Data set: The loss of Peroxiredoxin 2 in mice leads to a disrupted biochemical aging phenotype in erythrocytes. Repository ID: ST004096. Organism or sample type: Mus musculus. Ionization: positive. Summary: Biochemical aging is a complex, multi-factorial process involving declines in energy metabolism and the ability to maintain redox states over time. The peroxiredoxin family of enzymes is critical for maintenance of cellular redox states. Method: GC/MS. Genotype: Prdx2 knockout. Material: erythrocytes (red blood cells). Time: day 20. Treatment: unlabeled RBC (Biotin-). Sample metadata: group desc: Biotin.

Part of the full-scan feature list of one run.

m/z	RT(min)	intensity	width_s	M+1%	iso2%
171.4	3.02	1.4e6	1	-	-
240.9	3.03	5.4e6	2	-	-
96.1	3.03	4.1e5	2	-	-
221.1	3.05	5.8e7	1	21	11
205.1	3.05	4.4e6	1	25	26
219.8	3.05	3.2e6	1	-	-
191.1	3.05	2.6e6	1	-	-
95.1	3.05	1.2e6	1	-	-
218.5	3.05	1.0e6	1	-	-
71.9	3.08	4.3e6	3	-	-
146.2	3.11	4.6e5	1	-	-
130.1	3.12	3.0e6	2	-	-
144.1	3.12	1.0e6	1	-	-
151.1	3.14	7.9e5	1	-	-
244.1	3.14	3.6e5	1	19	-
58.1	3.16	1.1e6	1	-	-
183.1	3.18	3.0e5	1	-	-
147.1	3.18	7.0e6	1	13	9
153.0	3.18	3.9e6	1	17	-
155.0	3.18	1.6e6	1	13	6
66.1	3.18	9.0e5	1	-	-
181.1	3.18	6.7e5	1	13	-
146.0	3.18	5.9e5	1	-	-
131.0	3.18	5.7e5	1	-	-
151.8	3.18	3.7e5	1	-	-
93.1	3.18	3.6e5	1	-	-
89.2	3.19	8.1e5	1	6	8
56.1	3.19	4.2e5	2	-	-
146.6	3.20	3.2e5	1	-	-
116.1	3.20	5.4e5	1	-	-
149.1	3.28	2.0e6	1	18	23
133.1	3.28	6.6e5	1	14	13
191.0	3.28	5.2e5	2	-	-
148.1	3.28	3.4e5	1	-	-
71.8	3.29	3.6e5	2	-	-
56.1	3.30	1.0e6	1	-	-
69.0	3.30	5.7e5	1	-	-
144.2	3.30	3.0e5	2	-	-
89.1	3.31	9.0e5	2	9	-
59.1	3.31	4.1e5	2	-	-
100.0	3.31	3.0e5	2	-	-
147.1	3.38	8.6e6	1	15	8
203.2	3.38	1.0e6	1	14	9
146.1	3.38	5.4e5	2	-	-
66.0	3.38	4.8e5	1	-	-
131.0	3.38	4.5e5	1	-	-
114.1	3.38	4.4e5	1	-	-
145.3	3.38	3.5e5	1	-	-
170.1	3.38	4.2e5	1	10	9
58.1	3.39	9.6e6	1	-	-
101.1	3.39	7.2e6	1	-	-
86.1	3.39	3.6e6	1	6	-
56.1	3.39	7.9e5	2	-	-
72.0	3.40	2.8e6	3	-	-
57.1	3.40	5.2e5	3	-	-
64.5	3.41	5.5e5	2	-	-
73.0	3.41	2.6e7	1	11	23
70.1	3.41	1.8e7	1	8	-
144.1	3.41	1.1e7	1	12	4
159.1	3.41	7.2e6	1	12	4
116.0	3.41	4.8e6	1	11	4
102.1	3.41	4.5e6	1	13	5
69.2	3.41	4.4e6	1	-	-
158.2	3.41	2.3e6	1	-	-
59.1	3.41	1.9e6	1	-	-
143.1	3.41	1.2e6	1	-	-
68.1	3.41	1.1e6	1	-	-
100.1	3.41	9.8e5	1	-	-
55.1	3.41	6.3e5	1	-	-
142.2	3.41	6.1e5	1	-	-
61.1	3.41	5.5e5	1	9	17
60.1	3.41	4.3e5	1	-	-
54.1	3.41	3.4e5	2	-	-
131.1	3.42	5.2e5	1	-	-
157.7	3.42	5.0e5	2	-	-
115.2	3.42	5.0e5	1	-	-
281.1	3.42	3.1e5	6	-	-
158.2	3.45	5.8e5	1	-	-
129.2	3.45	3.8e5	2	-	-
130.2	3.45	3.5e6	1	12	4
59.1	3.45	5.1e5	1	-	-
173.2	3.50	1.3e6	1	-	-
99.0	3.50	1.2e6	1	-	-
189.2	3.50	8.6e5	1	-	-
172.1	3.50	6.4e5	2	-	-
85.2	3.50	4.4e5	2	-	-
174.1	3.50	1.9e7	1	18	8
100.0	3.50	1.5e7	1	12	5
73.0	3.50	1.4e7	1	7	-
59.1	3.50	5.3e6	1	9	3
86.1	3.50	3.5e6	1	11	4
130.1	3.50	1.8e6	1	-	-
117.1	3.50	1.0e6	1	9	9
131.1	3.50	8.8e5	1	-	-
58.1	3.50	6.5e5	2	-	-
171.8	3.50	6.1e5	2	-	-
116.0	3.50	6.0e5	1	-	-
114.1	3.50	5.0e5	2	-	-
56.1	3.52	1.3e7	1	4	-
71.1	3.52	6.2e6	1	-	-
